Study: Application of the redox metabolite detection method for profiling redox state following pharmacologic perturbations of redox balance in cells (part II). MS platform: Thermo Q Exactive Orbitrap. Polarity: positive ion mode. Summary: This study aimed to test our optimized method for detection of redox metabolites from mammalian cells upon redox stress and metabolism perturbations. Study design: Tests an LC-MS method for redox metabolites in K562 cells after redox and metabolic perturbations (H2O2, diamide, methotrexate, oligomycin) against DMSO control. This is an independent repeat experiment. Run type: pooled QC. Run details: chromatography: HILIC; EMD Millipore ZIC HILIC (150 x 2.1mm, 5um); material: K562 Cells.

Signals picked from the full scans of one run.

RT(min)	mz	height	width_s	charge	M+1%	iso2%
16.76	324.216	5.1e4	99	-	-	-
16.80	158.165	9.0e5	79	-	-	-
16.80	139.123	8.0e5	162	-	-	-
16.80	152.047	7.7e5	519	-	-	-
16.80	113.107	2.9e5	230	-	-	-
16.80	111.092	2.6e5	343	-	-	-
16.80	198.001	2.2e5	237	-	-	-
16.80	203.993	8.1e4	226	-	-	-
16.80	141.139	6.4e4	50	-	-	-
16.80	256.983	6.0e4	217	-	-	-
16.80	212.084	5.4e4	35	-	-	-
16.80	464.373	5.0e4	120	-	-	-
16.91	235.169	9.9e4	278	-	-	-
16.91	159.169	7.4e4	81	-	-	-
16.94	221.017	9.1e4	239	-	-	-
16.94	140.126	6.1e4	254	-	-	-
16.98	155.990	7.6e4	226	-	-	-
16.98	253.967	5.6e4	77	-	-	-
16.98	178.956	5.0e4	223	-	-	-
17.05	139.018	5.8e4	18	-	-	-
17.09	276.933	5.1e4	197	-	-	-
17.13	710.220	9.2e4	11	-	-	-
17.20	139.123	6.5e5	48	-	-	-
17.20	125.107	1.1e5	267	-	-	-
17.20	210.196	1.0e5	267	-	-	-
17.20	621.318	6.3e4	15	-	-	-
17.20	212.106	5.7e4	11	-	-	-
17.23	218.942	7.1e4	123	-	-	-
17.31	233.967	8.9e4	201	-	-	-
17.34	120.024	1.8e5	228	-	-	-
17.34	102.013	1.7e5	258	-	-	-
17.34	179.990	1.0e5	252	-	-	-
17.34	257.967	7.1e4	208	-	-	-
17.34	709.791	6.1e4	13	-	-	-
17.38	139.018	5.3e4	22	-	-	-
17.42	297.960	9.5e4	237	-	-	-
17.45	175.990	4.9e4	138	-	-	-
17.49	180.003	1.7e5	173	-	-	-
17.49	156.003	1.1e5	149	-	-	-
17.49	458.689	1.1e5	79	-	-	-
17.49	273.960	8.5e4	221	-	-	-
17.53	197.017	1.9e5	228	-	-	-
17.53	156.987	6.0e4	127	-	-	-
17.53	181.979	5.4e4	57	-	-	-
17.56	174.001	9.0e4	191	-	-	-
17.60	709.934	6.7e4	44	-	-	-
17.60	709.790	5.5e4	11	-	-	-
17.60	621.442	5.4e4	20	-	-	-
17.64	139.018	5.5e4	18	-	-	-
17.67	219.983	1.4e5	219	-	-	-
17.67	177.091	5.4e4	138	-	-	-
17.67	265.179	5.2e4	79	-	-	-
17.75	143.040	7.8e5	250	-	-	-
17.75	274.944	7.2e4	239	-	-	-
17.82	710.077	8.7e4	11	-	-	-
17.82	709.791	5.2e4	11	-	-	-
17.86	139.123	7.0e5	61	-	-	-
17.86	284.196	4.4e5	254	-	-	-
17.86	184.181	1.1e5	261	-	-	-
17.86	150.112	8.4e4	274	-	-	-
17.86	212.085	6.5e4	33	-	-	-
17.86	212.105	5.7e4	11	-	-	-
17.86	459.190	5.4e4	66	-	-	-
17.86	324.216	5.1e4	57	-	-	-
17.96	196.967	7.8e4	169	-	-	-
17.96	144.175	5.4e4	263	-	-	-
17.96	360.902	5.0e4	112	-	-	-
18.00	372.065	1.7e5	271	-	-	-
18.00	159.149	7.9e4	166	-	-	-
18.04	119.040	1.5e5	160	-	-	-
18.04	298.915	9.0e4	155	-	-	-
18.04	285.200	6.8e4	247	-	-	-
18.07	174.947	8.4e4	149	-	-	-
18.07	215.973	7.4e4	206	-	-	-
18.07	287.221	4.9e4	258	-	-	-
18.11	296.926	1.4e5	237	-	-	-
18.11	709.934	6.9e4	26	-	-	-
18.15	98.984	9.8e4	70	-	-	-
18.15	212.106	5.0e4	13	-	-	-
18.22	212.085	5.5e4	39	-	-	-
18.26	710.076	6.7e4	22	-	-	-
18.33	178.969	1.3e5	142	-	-	-
18.33	198.962	7.1e4	81	-	-	-
18.37	151.112	8.1e4	269	-	-	-
18.40	181.939	1.5e5	22	-	-	-
18.44	338.894	6.0e4	153	-	-	-
18.44	185.940	4.9e4	24	-	-	-
18.48	278.928	9.0e4	110	-	-	-
18.48	220.938	8.4e4	208	-	-	-
18.48	214.939	7.0e4	53	-	-	-
18.51	218.949	2.4e5	94	-	-	-
18.51	200.951	1.6e5	85	-	-	-
18.51	240.943	7.7e4	15	-	-	-
18.51	362.897	6.9e4	48	-	-	-
18.51	266.922	6.5e4	15	-	-	-
18.51	136.950	4.9e4	61	-	-	-
18.55	300.910	9.1e4	24	-	-	-
18.55	224.909	8.9e4	15	-	-	-
18.55	284.920	8.8e4	24	-	-	-
18.55	280.935	8.1e4	9	-	-	-
18.55	306.915	5.6e4	11	-	-	-
18.55	398.874	4.9e4	44	-	-	-
18.59	164.930	2.5e5	46	-	-	-
18.59	226.904	2.1e5	47	-	-	-
18.59	186.912	2.0e5	52	-	-	-
18.59	206.943	1.9e5	32	-	-	-
18.59	186.944	9.8e4	26	-	-	-
18.59	306.902	7.9e4	9	-	-	-
18.59	203.223	7.3e4	26	-	-	-
18.59	272.915	7.3e4	11	-	-	-
18.59	171.100	4.8e4	31	-	-	-
18.62	266.897	1.7e5	22	-	-	-
18.62	414.850	7.4e4	15	-	-	-
18.62	250.051	5.9e4	11	-	-	-
18.62	398.840	5.8e4	13	-	-	-
18.62	652.758	5.0e4	11	-	-	-
18.66	531.816	1.3e5	9	-	-	-
18.66	584.798	9.7e4	13	-	-	-
18.66	656.779	7.5e4	11	-	-	-
18.66	604.793	5.8e4	9	-	-	-
18.66	482.822	5.8e4	9	-	-	-
18.69	551.812	1.2e5	13	-	-	-
18.69	498.830	1.2e5	13	-	-	-
18.69	198.124	6.2e4	210	-	-	-
18.73	626.789	5.4e4	9	-	-	-
18.73	89.060	5.0e4	214	-	-	-
18.77	268.893	1.4e5	30	-	-	-
18.77	235.080	7.5e4	24	-	-	-
18.80	166.975	3.2e5	39	-	-	-
18.80	296.051	1.4e5	17	-	-	-
18.80	689.772	9.6e4	9	-	-	-
18.80	162.929	9.6e4	68	-	-	-
18.80	217.105	8.9e4	13	-	-	-
18.80	316.905	7.7e4	9	-	-	-
18.80	261.121	7.2e4	17	-	-	-
18.80	261.131	6.5e4	9	-	-	-
18.80	143.107	6.2e4	258	-	-	-
18.84	128.914	3.2e5	9	-	-	-
18.84	418.871	2.2e5	32	-	-	-
18.84	352.900	1.4e5	49	-	-	-
18.84	378.905	1.2e5	28	-	-	-
18.84	304.247	1.2e5	19	-	-	-
18.84	136.022	1.1e5	534	-	-	-
18.84	466.887	9.7e4	9	-	-	-
18.84	301.140	7.2e4	9	-	-	-
18.87	256.058	1.7e5	21	-	-	-
18.87	444.851	1.7e5	24	-	-	-
18.87	590.807	1.5e5	17	-	-	-
18.87	129.154	1.4e5	21	-	-	-
18.87	84.963	1.2e5	11	-	-	-
18.91	559.855	7.7e5	19	-	-	-
18.91	603.819	7.5e5	19	-	-	-
18.91	656.801	6.7e5	17	-	-	-
18.91	234.908	6.2e5	23	-	-	-
18.91	769.811	5.8e5	19	-	-	-
18.91	234.928	5.1e5	19	-	-	-
18.91	833.784	4.8e5	23	-	-	-
18.91	864.783	4.3e5	19	-	-	-
18.91	932.703	4.0e5	17	-	-	-
18.91	694.847	3.9e5	21	-	-	-
18.91	274.935	3.6e5	26	-	-	-
18.91	610.864	3.6e5	21	-	-	-
18.91	128.961	3.4e5	13	-	-	-
18.91	835.756	3.2e5	17	-	-	-
18.91	711.755	3.1e5	19	-	-	-
18.91	517.864	3.0e5	21	-	-	-
18.91	917.766	2.9e5	21	-	-	-
18.91	297.921	2.8e5	19	-	-	-
18.91	307.895	2.7e5	4	-	-	-
18.91	162.953	2.7e5	36	-	-	-
18.91	348.989	2.6e5	23	-	-	-
18.91	320.904	2.5e5	21	-	-	-
18.91	170.950	2.3e5	26	-	-	-
18.91	822.741	2.3e5	19	-	-	-
18.91	540.348	2.3e5	9	-	-	-
18.91	739.312	2.1e5	15	2	71	-
18.91	340.865	2.1e5	11	-	-	-
18.91	350.986	2.0e5	28	-	-	-
18.91	761.294	1.7e5	19	-	-	-
18.91	425.287	1.6e5	23	-	-	-
18.91	70.754	1.5e5	17	-	-	-
18.91	128.969	1.4e5	19	-	-	-
18.91	73.196	1.4e5	17	-	-	-
18.91	812.302	1.2e5	11	-	-	-
18.91	656.830	1.2e5	17	-	-	-
18.91	520.339	1.2e5	11	-	-	-
18.91	80.085	8.6e4	9	-	-	-
18.94	665.819	1.0e6	15	-	-	-
18.94	561.829	9.1e5	17	-	-	-
18.94	707.810	8.7e5	17	-	-	-
18.94	844.774	8.7e5	21	-	-	-
18.94	550.837	8.6e5	19	-	-	-
18.94	539.847	8.4e5	19	-	-	-
18.94	497.856	8.4e5	19	-	-	-
18.94	466.841	8.0e5	19	-	-	-
18.94	623.828	8.0e5	21	-	-	-
18.94	612.837	7.9e5	21	-	-	-
18.94	528.856	7.6e5	17	-	-	-
18.94	718.802	7.4e5	17	-	-	-
18.94	696.819	7.4e5	17	-	-	-
18.94	685.828	7.2e5	17	-	-	-
18.94	605.792	7.0e5	19	-	-	-
18.94	413.873	6.9e5	17	-	-	-
18.94	634.819	6.8e5	17	-	-	-
18.94	791.793	6.7e5	19	-	-	-
18.94	687.801	6.7e5	17	-	-	-
18.94	413.860	6.6e5	19	-	-	-
18.94	667.792	6.5e5	17	-	-	-
18.94	727.820	6.4e5	17	-	-	-
18.94	749.801	6.4e5	19	-	-	-
18.94	811.802	6.3e5	13	-	-	-
18.94	360.878	5.8e5	19	-	-	-
18.94	455.864	5.7e5	17	-	-	-
18.94	875.775	5.2e5	17	-	-	-
18.94	477.846	5.2e5	19	-	-	-
18.94	950.738	5.1e5	17	-	-	-
18.94	813.775	4.5e5	23	-	-	-
18.94	709.783	4.1e5	17	-	-	-
18.94	886.765	4.1e5	17	-	-	-
18.94	954.684	3.8e5	21	-	-	-
18.94	870.702	3.2e5	21	-	-	-
18.94	666.321	3.0e5	9	-	-	-
18.94	444.873	2.8e5	15	-	-	-
18.94	484.843	2.8e5	30	-	-	-
18.94	700.766	2.7e5	19	-	-	-
18.94	793.766	2.6e5	17	-	-	-
18.94	778.828	2.6e5	17	-	-	-
18.94	815.747	2.6e5	19	-	-	-
18.94	888.737	2.5e5	19	-	-	-
18.94	877.747	2.5e5	17	-	-	-
18.94	773.755	2.3e5	13	-	-	-
18.94	582.339	2.2e5	17	-	-	-
18.94	312.907	2.2e5	41	-	-	-
18.94	865.284	2.2e5	11	-	-	-
18.94	948.764	2.1e5	17	-	-	-
18.94	252.025	2.0e5	28	-	-	-
18.94	615.311	1.9e5	15	-	-	-
18.94	644.339	1.9e5	13	-	-	-
18.94	753.746	1.8e5	11	-	-	-
18.94	509.348	1.8e5	13	-	-	-
18.94	697.320	1.8e5	11	-	-	-
18.94	542.321	1.6e5	13	-	-	-
18.94	646.311	1.5e5	13	-	-	-
18.94	571.348	1.5e5	9	-	-	-
18.94	602.348	1.5e5	13	-	-	-
18.94	374.857	1.3e5	47	-	-	-
18.94	73.195	1.2e5	19	-	-	-
18.94	731.762	1.2e5	15	-	-	-
18.94	316.905	1.2e5	24	-	-	-
18.94	550.816	1.1e5	47	-	-	-
18.94	80.084	6.7e4	9	-	-	-
18.98	519.839	1.0e6	17	-	-	-
18.98	466.855	9.7e5	17	-	-	-
18.98	212.033	9.4e5	36	-	-	-
18.98	643.838	7.6e5	17	-	-	-
18.98	780.801	6.9e5	15	-	-	-
18.98	866.760	6.4e5	15	-	-	-
18.98	751.773	5.3e5	13	-	-	-
18.98	884.793	4.8e5	17	-	-	-
18.98	771.783	4.4e5	17	-	-	-
18.98	128.914	3.7e5	13	-	-	-
18.98	762.764	3.6e5	13	-	-	-
18.98	968.775	3.5e5	15	-	-	-
18.98	837.727	3.4e5	13	-	-	-
18.98	447.347	3.2e5	13	-	-	-
18.98	708.312	2.2e5	17	-	-	-
18.98	990.755	2.1e5	19	-	-	-
18.98	102.974	1.9e5	17	-	-	-
18.98	266.897	1.4e5	19	-	-	-
18.98	70.753	1.0e5	13	-	-	-
19.01	601.847	8.8e5	17	-	-	-
19.01	128.947	6.7e5	19	-	-	-
19.01	398.884	6.0e5	21	-	-	-
19.01	358.918	5.2e5	26	-	-	-
19.01	674.837	5.2e5	17	-	-	-
19.01	316.188	5.1e5	41	1	24	-
19.01	583.811	5.0e5	21	-	-	-
19.01	729.792	4.6e5	19	-	-	-
19.01	853.793	4.6e5	15	-	-	-
19.01	848.719	4.3e5	19	-	-	-
19.01	824.765	4.3e5	17	-	-	-
19.01	319.903	4.0e5	26	-	-	-
19.01	910.721	3.4e5	19	-	-	-
19.01	157.083	3.4e5	23	-	-	-
19.01	740.785	3.3e5	21	-	-	-
19.01	590.856	3.2e5	19	-	-	-
19.01	895.783	3.1e5	11	-	-	-
19.01	378.879	3.0e5	36	-	-	-
19.01	655.831	3.0e5	21	-	-	-
19.01	128.970	2.4e5	11	-	-	-
19.01	939.747	2.4e5	19	-	-	-
19.01	572.805	2.3e5	11	-	-	-
19.01	846.746	2.2e5	15	-	-	-
19.01	613.338	2.0e5	17	-	-	-
19.01	919.738	1.9e5	17	-	-	-
19.01	976.664	1.8e5	17	-	-	-
19.01	823.294	1.8e5	9	-	-	-
19.01	371.882	1.7e5	19	-	-	-
19.01	899.728	1.7e5	13	-	-	-
19.01	488.869	1.7e5	17	-	-	-
19.01	719.303	1.6e5	19	-	-	-
19.01	842.800	1.5e5	17	-	-	-
19.01	678.813	1.2e5	11	-	-	-
19.01	317.916	1.1e5	15	-	-	-
19.01	77.643	1.1e5	11	-	-	-
19.01	72.758	1.0e5	17	-	-	-
19.01	75.200	9.4e4	13	-	-	-
19.01	77.642	9.3e4	13	-	-	-
19.05	212.936	9.5e5	26	-	-	-
19.05	928.757	9.0e5	19	-	-	-
19.05	800.811	7.4e5	17	-	-	-
19.05	855.765	5.4e5	15	-	-	-
19.05	802.784	4.8e5	21	-	-	-
19.05	645.810	4.4e5	21	-	-	-
19.05	128.992	4.4e5	19	-	-	-
19.05	625.802	4.0e5	19	-	-	-
19.05	897.756	3.4e5	21	-	-	-
19.05	128.962	3.0e5	23	-	-	-
19.05	805.759	2.4e5	15	-	-	-
19.05	524.836	2.1e5	32	-	-	-
19.05	202.921	1.9e5	56	-	-	-
19.05	937.774	1.9e5	13	-	-	-
19.05	758.819	1.9e5	11	-	-	-
19.05	582.272	1.8e5	56	-	-	-
19.05	84.964	1.4e5	11	-	-	-
19.05	551.339	1.4e5	15	-	-	-
19.05	700.796	1.1e5	9	-	-	-
19.05	657.302	1.1e5	9	-	-	-
19.05	466.887	1.0e5	11	-	-	-
19.05	235.012	1.0e5	17	-	-	-
19.05	72.757	9.4e4	13	-	-	-
19.05	684.201	8.3e4	11	-	-	-
19.09	128.960	4.5e5	13	-	-	-
19.09	286.928	3.3e5	47	-	-	-
19.09	128.963	1.6e5	19	-	-	-
19.09	475.873	1.4e5	11	-	-	-
19.09	526.831	1.3e5	9	-	-	-
19.09	128.754	1.1e5	9	-	-	-
19.12	484.895	4.5e5	39	-	-	-
19.12	308.885	1.4e5	22	-	-	-
19.12	540.349	9.7e4	9	-	-	-
19.12	186.944	9.6e4	28	-	-	-
19.16	332.868	1.0e5	22	-	-	-
19.16	551.813	1.0e5	13	-	-	-
19.16	126.055	5.3e4	33	-	-	-
19.19	365.126	1.7e5	15	-	-	-
19.19	707.263	1.2e5	24	-	-	-
19.19	256.059	1.2e5	15	-	-	-
19.19	292.908	9.0e4	15	-	-	-
19.19	226.936	7.6e4	15	-	-	-
19.19	414.849	6.9e4	17	-	-	-
19.19	216.066	6.4e4	17	-	-	-
19.19	795.738	6.2e4	13	-	-	-
19.23	729.245	2.9e5	22	1	32	-
19.23	162.929	1.0e5	26	-	-	-
19.23	282.221	5.7e4	24	-	-	-
19.26	140.971	6.4e5	71	-	-	-
19.26	180.964	5.4e5	58	-	-	-
19.26	685.281	3.7e5	26	1	29	-
19.26	206.943	1.8e5	24	-	-	-
19.26	142.948	1.3e5	22	-	-	-
19.26	835.756	1.1e5	9	-	-	-
19.26	226.180	5.9e4	30	-	-	-
19.26	177.091	5.6e4	33	-	-	-
19.26	399.346	5.3e4	26	-	-	-
19.30	656.777	5.9e4	11	-	-	-
19.30	167.154	5.1e4	31	-	-	-
19.34	531.815	9.2e4	15	-	-	-
19.37	228.006	7.2e4	11	-	-	-
19.37	372.065	6.8e4	26	-	-	-
19.41	652.765	7.7e4	9	-	-	-
19.45	250.891	9.9e5	11	-	-	-
19.45	290.884	8.1e5	9	-	-	-
19.45	356.855	4.8e5	9	-	-	-
19.45	343.144	4.7e5	41	2	31	-
19.45	396.848	4.3e5	9	-	-	-
19.45	462.820	2.8e5	11	-	-	-
19.45	568.784	1.9e5	7	-	-	-
19.45	502.812	1.9e5	9	-	-	-
19.45	334.873	1.6e5	9	-	-	-
19.45	674.747	9.3e4	9	-	-	-
19.45	184.181	5.5e4	22	-	-	-
19.45	340.267	5.1e4	20	-	-	-
19.48	306.858	5.1e5	9	-	-	-
19.48	184.920	5.0e5	11	-	-	-
19.48	372.829	3.5e5	9	-	-	-
19.48	196.938	1.1e5	9	-	-	-
19.48	350.848	1.0e5	9	-	-	-
19.48	222.917	7.4e4	9	-	-	-
19.48	284.196	6.6e4	26	-	-	-
19.48	210.196	4.9e4	26	-	-	-
19.52	266.865	7.4e5	9	-	-	-
19.52	322.832	4.2e5	11	-	-	-
19.52	388.803	2.5e5	9	-	-	-
19.52	366.821	1.1e5	9	-	-	-
19.52	156.945	1.1e5	13	-	-	-
19.52	268.863	1.1e5	9	-	-	-
19.52	84.911	8.6e4	20	-	-	-
19.52	240.142	5.2e4	26	-	-	-
19.56	282.839	1.0e6	11	-	-	-
